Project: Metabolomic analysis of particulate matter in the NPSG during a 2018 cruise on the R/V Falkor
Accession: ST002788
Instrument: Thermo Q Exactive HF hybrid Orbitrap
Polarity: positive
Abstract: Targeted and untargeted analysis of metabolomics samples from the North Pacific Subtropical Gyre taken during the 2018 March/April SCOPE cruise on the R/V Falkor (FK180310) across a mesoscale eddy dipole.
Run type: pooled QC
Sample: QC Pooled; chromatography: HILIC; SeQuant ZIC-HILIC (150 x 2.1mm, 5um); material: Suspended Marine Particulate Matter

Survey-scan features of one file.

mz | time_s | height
105.954 | 773 | 5.4e4
279.159 | 773 | 5.4e4
143.107 | 773 | 4.8e4
280.958 | 774 | 9.2e4
195.959 | 774 | 8.6e4
247.025 | 774 | 7.2e4
83.536 | 774 | 7.1e4
206.991 | 774 | 6.1e4
244.191 | 774 | 4.4e4
103.051 | 775 | 2.0e5
116.002 | 776 | 2.2e5
177.948 | 776 | 1.1e5
701.955 | 776 | 9.3e4
178.997 | 776 | 7.8e4
625.840 | 776 | 7.7e4
702.955 | 776 | 7.2e4
874.446 | 776 | 7.2e4
83.038 | 776 | 6.4e4
235.938 | 776 | 6.3e4
512.844 | 776 | 5.4e4
178.123 | 776 | 5.0e4
699.908 | 777 | 2.5e5
364.014 | 777 | 1.5e5
881.487 | 777 | 1.4e5
535.895 | 777 | 9.4e4
472.879 | 777 | 8.6e4
570.834 | 777 | 8.4e4
708.497 | 777 | 8.1e4
423.899 | 777 | 7.3e4
645.457 | 777 | 6.6e4
269.926 | 777 | 6.4e4
365.958 | 777 | 5.8e4
253.949 | 777 | 5.7e4
512.879 | 777 | 4.9e4
766.493 | 778 | 2.8e5
711.892 | 778 | 2.6e5
460.983 | 778 | 2.6e5
407.936 | 778 | 2.5e5
232.991 | 778 | 2.3e5
296.972 | 778 | 2.2e5
249.020 | 778 | 1.9e5
584.913 | 778 | 1.8e5
250.026 | 778 | 1.7e5
609.863 | 778 | 1.6e5
510.847 | 778 | 1.6e5
135.032 | 778 | 1.6e5
111.039 | 778 | 1.6e5
826.885 | 778 | 1.4e5
395.950 | 778 | 1.3e5
598.893 | 778 | 1.2e5
678.887 | 778 | 1.2e5
585.862 | 778 | 1.1e5
815.854 | 778 | 1.0e5
702.856 | 778 | 9.6e4
577.973 | 778 | 9.3e4
875.445 | 778 | 9.1e4
563.894 | 778 | 8.8e4
374.932 | 778 | 8.1e4
587.860 | 778 | 7.6e4
596.997 | 778 | 7.1e4
685.827 | 778 | 7.0e4
436.879 | 778 | 6.9e4
353.056 | 778 | 6.8e4
798.823 | 778 | 6.5e4
817.850 | 778 | 6.2e4
579.871 | 778 | 6.2e4
680.884 | 778 | 6.1e4
152.128 | 778 | 5.7e4
115.557 | 778 | 5.6e4
766.993 | 778 | 5.5e4
584.814 | 778 | 5.4e4
237.112 | 778 | 4.0e4
575.977 | 779 | 2.6e5
511.896 | 779 | 2.3e5
535.507 | 779 | 2.0e5
134.027 | 779 | 1.7e5
568.836 | 779 | 1.6e5
814.902 | 779 | 1.4e5
270.975 | 779 | 1.1e5
760.451 | 779 | 9.6e4
611.860 | 779 | 9.0e4
354.924 | 779 | 8.9e4
816.949 | 779 | 8.9e4
713.888 | 779 | 8.9e4
711.991 | 779 | 7.2e4
179.010 | 779 | 6.6e4
261.005 | 779 | 6.4e4
95.546 | 779 | 6.4e4
699.808 | 779 | 5.7e4
396.901 | 779 | 5.6e4
537.893 | 779 | 5.5e4
141.001 | 779 | 5.4e4
655.832 | 779 | 4.8e4
227.281 | 779 | 4.7e4
220.024 | 780 | 1.2e5
205.001 | 780 | 9.1e4
251.916 | 780 | 4.1e4
134.025 | 781 | 1.3e5
345.989 | 781 | 1.1e5
294.938 | 781 | 1.0e5
880.489 | 781 | 2.0e5
369.943 | 781 | 1.7e5
817.947 | 781 | 1.1e5
759.453 | 781 | 1.1e5
823.491 | 781 | 9.5e4
765.994 | 781 | 8.6e4
184.073 | 781 | 5.5e4
205.994 | 781 | 5.0e4
596.000 | 781 | 5.0e4
153.127 | 781 | 3.8e4
295.977 | 782 | 1.6e5
700.861 | 782 | 1.5e5
464.877 | 782 | 7.5e4
261.997 | 782 | 5.6e4
175.112 | 782 | 4.0e4
450.895 | 783 | 2.3e5
396.914 | 783 | 1.7e5
483.899 | 783 | 1.4e5
368.905 | 783 | 1.3e5
683.830 | 783 | 1.3e5
367.971 | 783 | 1.1e5
91.543 | 783 | 9.5e4
95.050 | 783 | 9.0e4
310.953 | 783 | 8.8e4
177.054 | 783 | 6.9e4
690.971 | 783 | 6.3e4
569.837 | 783 | 5.4e4
192.102 | 783 | 4.5e4
295.987 | 784 | 1.3e5
182.045 | 784 | 7.4e4
264.014 | 784 | 5.8e4
128.071 | 784 | 5.2e4
163.968 | 784 | 5.2e4
398.911 | 784 | 5.1e4
408.223 | 784 | 4.0e4
246.028 | 785 | 1.1e5
122.547 | 785 | 1.0e5
274.274 | 785 | 5.1e4
461.928 | 786 | 1.1e5
482.967 | 786 | 8.9e4
626.889 | 786 | 6.1e4
119.090 | 786 | 5.3e4
236.985 | 787 | 2.2e5
210.160 | 787 | 6.4e4
320.989 | 787 | 5.6e4
364.197 | 787 | 5.4e4
123.965 | 787 | 5.2e4
684.831 | 787 | 5.2e4
304.978 | 787 | 5.1e4
147.117 | 787 | 4.9e4
209.048 | 787 | 4.8e4
470.883 | 788 | 2.4e5
262.034 | 788 | 1.1e5
712.952 | 788 | 7.2e4
159.117 | 788 | 4.1e4
156.102 | 789 | 6.2e4
251.128 | 789 | 6.2e4
205.998 | 789 | 5.6e4
159.017 | 789 | 4.9e4
269.926 | 790 | 5.4e4
235.950 | 791 | 9.9e4
322.934 | 791 | 5.7e4
100.113 | 791 | 4.9e4
237.112 | 791 | 4.6e4
181.086 | 792 | 1.3e5
597.959 | 792 | 8.7e4
310.311 | 792 | 6.4e4
207.102 | 792 | 4.6e4
98.072 | 793 | 2.2e5
89.072 | 793 | 2.2e5
113.071 | 793 | 1.6e5
267.159 | 793 | 1.4e5
213.149 | 793 | 1.3e5
228.196 | 793 | 1.2e5
122.072 | 793 | 1.2e5
253.144 | 793 | 1.1e5
154.086 | 793 | 1.1e5
271.154 | 793 | 9.7e4
223.133 | 793 | 9.5e4
285.170 | 793 | 9.5e4
237.149 | 793 | 9.2e4
87.056 | 793 | 8.6e4
269.175 | 793 | 7.7e4
199.133 | 793 | 7.6e4
245.139 | 793 | 7.0e4
297.170 | 793 | 6.9e4
210.113 | 793 | 6.4e4
109.076 | 793 | 6.3e4
117.103 | 793 | 6.2e4
251.164 | 793 | 6.2e4
209.154 | 793 | 6.1e4
325.201 | 793 | 6.1e4
113.096 | 793 | 5.4e4
172.097 | 793 | 5.1e4
225.149 | 793 | 5.1e4
316.176 | 793 | 4.9e4
196.097 | 793 | 4.7e4
315.180 | 793 | 4.6e4
95.049 | 794 | 9.0e4
279.961 | 795 | 9.2e4
220.971 | 795 | 5.9e4
191.107 | 795 | 5.5e4
149.060 | 795 | 5.1e4
162.972 | 795 | 4.2e4
239.128 | 796 | 1.2e5
83.038 | 796 | 5.1e4
249.185 | 796 | 4.3e4
357.191 | 796 | 3.8e4
241.004 | 797 | 1.4e5
258.134 | 797 | 6.6e4
585.875 | 797 | 5.4e4
177.055 | 798 | 5.2e4
211.097 | 798 | 9.3e4
177.091 | 798 | 5.9e4
685.828 | 798 | 4.4e4
127.112 | 799 | 5.4e4
119.069 | 799 | 4.0e4
302.196 | 800 | 6.3e4
165.128 | 801 | 5.9e4
274.274 | 801 | 5.2e4
327.180 | 801 | 4.2e4
177.127 | 802 | 8.1e4
266.223 | 802 | 8.0e4
95.049 | 802 | 7.1e4
281.920 | 802 | 6.9e4
278.969 | 802 | 6.4e4
235.938 | 802 | 4.7e4
117.091 | 802 | 4.0e4
339.345 | 803 | 2.2e5
199.097 | 803 | 1.7e5
386.931 | 803 | 1.0e5
299.149 | 803 | 6.5e4
365.958 | 803 | 6.0e4
379.938 | 803 | 5.1e4
336.326 | 803 | 5.0e4
369.051 | 803 | 4.9e4
167.143 | 803 | 4.7e4
261.997 | 803 | 4.2e4
175.112 | 803 | 3.9e4
363.960 | 804 | 1.3e5
228.131 | 804 | 5.9e4
84.045 | 804 | 5.5e4
259.118 | 804 | 5.4e4
153.074 | 804 | 5.2e4
83.086 | 804 | 4.0e4
110.060 | 805 | 9.0e4
104.082 | 805 | 6.6e4
290.196 | 805 | 5.7e4
315.180 | 805 | 5.1e4
83.038 | 807 | 5.8e4
91.030 | 807 | 5.4e4
224.128 | 807 | 4.0e4
322.947 | 807 | 1.2e5
95.049 | 807 | 7.7e4
196.133 | 807 | 5.9e4
354.940 | 807 | 4.4e4
385.935 | 808 | 8.8e4
96.045 | 808 | 5.0e4
101.071 | 808 | 5.0e4
221.154 | 808 | 4.1e4
221.117 | 808 | 3.9e4
226.180 | 809 | 7.0e4
299.931 | 809 | 4.4e4
140.082 | 809 | 4.4e4
220.971 | 809 | 4.4e4
108.081 | 809 | 3.5e4
209.048 | 810 | 5.0e4
285.133 | 810 | 4.9e4
143.107 | 810 | 4.6e4
170.089 | 811 | 8.7e4
95.049 | 811 | 7.5e4
167.107 | 813 | 1.8e5
145.986 | 813 | 1.5e5
255.159 | 813 | 1.1e5
286.001 | 813 | 9.0e4
241.107 | 813 | 8.0e4
151.148 | 813 | 7.2e4
256.264 | 813 | 6.8e4
179.143 | 813 | 6.4e4
311.185 | 813 | 6.4e4
327.994 | 813 | 5.5e4
184.105 | 813 | 5.1e4
173.117 | 813 | 4.9e4
277.199 | 813 | 4.5e4
313.144 | 813 | 4.4e4
147.117 | 814 | 5.2e4
96.081 | 814 | 4.7e4
279.159 | 814 | 4.6e4
113.096 | 815 | 5.1e4
209.117 | 816 | 1.3e5
95.050 | 816 | 9.9e4
341.196 | 816 | 7.6e4
161.096 | 816 | 6.4e4
239.164 | 816 | 5.7e4
251.164 | 816 | 5.1e4
196.133 | 816 | 4.9e4
272.150 | 816 | 4.6e4
139.087 | 816 | 4.4e4
152.047 | 816 | 4.1e4
226.107 | 816 | 3.9e4
225.980 | 816 | 3.9e4
162.972 | 816 | 3.5e4
276.196 | 817 | 2.2e5
251.985 | 817 | 1.1e5
260.988 | 817 | 1.0e5
316.176 | 817 | 5.9e4
390.212 | 817 | 4.5e4
149.133 | 817 | 3.8e4
152.082 | 817 | 3.4e4
96.089 | 817 | 3.8e4
348.968 | 819 | 2.1e5
213.099 | 819 | 1.4e5
194.085 | 819 | 1.2e5
408.223 | 819 | 6.2e4
83.050 | 819 | 5.1e4
266.007 | 819 | 4.7e4
221.117 | 819 | 4.5e4
242.977 | 820 | 2.5e5
112.076 | 820 | 2.3e5
125.096 | 820 | 2.1e5
280.264 | 820 | 1.0e5
269.139 | 820 | 8.8e4
304.978 | 820 | 7.7e4
320.170 | 820 | 6.5e4
105.954 | 820 | 5.8e4
153.127 | 820 | 5.8e4
292.139 | 820 | 5.5e4
149.060 | 820 | 5.4e4
318.155 | 820 | 5.0e4
253.180 | 820 | 4.9e4
232.119 | 820 | 4.7e4
379.938 | 820 | 4.6e4
261.134 | 820 | 4.6e4
207.138 | 820 | 4.4e4
203.092 | 820 | 4.4e4
223.023 | 820 | 4.4e4
218.139 | 821 | 8.0e4
183.138 | 821 | 5.8e4
226.976 | 821 | 5.7e4
167.143 | 821 | 5.6e4
246.134 | 821 | 5.5e4
313.165 | 821 | 5.1e4
279.159 | 821 | 4.8e4
394.244 | 821 | 4.8e4
315.180 | 821 | 4.4e4
206.103 | 821 | 3.9e4
473.958 | 822 | 6.4e4
286.967 | 822 | 5.1e4
316.212 | 822 | 5.0e4
191.107 | 822 | 4.9e4
350.181 | 822 | 4.9e4
175.112 | 822 | 4.7e4
374.217 | 822 | 4.0e4
237.112 | 822 | 3.7e4
202.108 | 822 | 3.7e4
287.149 | 823 | 5.4e4
210.113 | 823 | 5.2e4
332.170 | 823 | 4.4e4
390.212 | 823 | 4.2e4
255.123 | 824 | 1.0e5
143.004 | 824 | 8.8e4
299.981 | 824 | 8.1e4
350.965 | 824 | 6.5e4
173.081 | 824 | 6.4e4
352.197 | 824 | 5.7e4
130.050 | 824 | 5.6e4
290.196 | 824 | 4.5e4
187.144 | 824 | 4.2e4
225.112 | 825 | 1.4e5
95.049 | 825 | 8.2e4
207.102 | 825 | 5.5e4
335.189 | 825 | 4.6e4
159.117 | 825 | 4.3e4
336.326 | 826 | 4.8e4
117.103 | 826 | 3.6e4
141.007 | 827 | 1.9e5
258.955 | 827 | 9.9e4
98.069 | 827 | 6.2e4
241.155 | 827 | 4.5e4
283.154 | 828 | 9.7e4
95.050 | 828 | 8.6e4
269.035 | 828 | 6.3e4
334.222 | 828 | 4.3e4
272.186 | 828 | 4.0e4
436.254 | 828 | 4.0e4
299.186 | 828 | 3.8e4
146.081 | 828 | 9.0e4
285.030 | 828 | 6.1e4
185.154 | 828 | 5.4e4
418.244 | 828 | 4.2e4
198.149 | 828 | 4.0e4
161.014 | 828 | 3.9e4
83.086 | 828 | 3.4e4
195.025 | 829 | 8.2e4
165.064 | 829 | 8.1e4
297.170 | 829 | 5.1e4
184.097 | 829 | 3.7e4
95.546 | 830 | 4.8e4
242.139 | 830 | 4.6e4
244.191 | 831 | 5.2e4
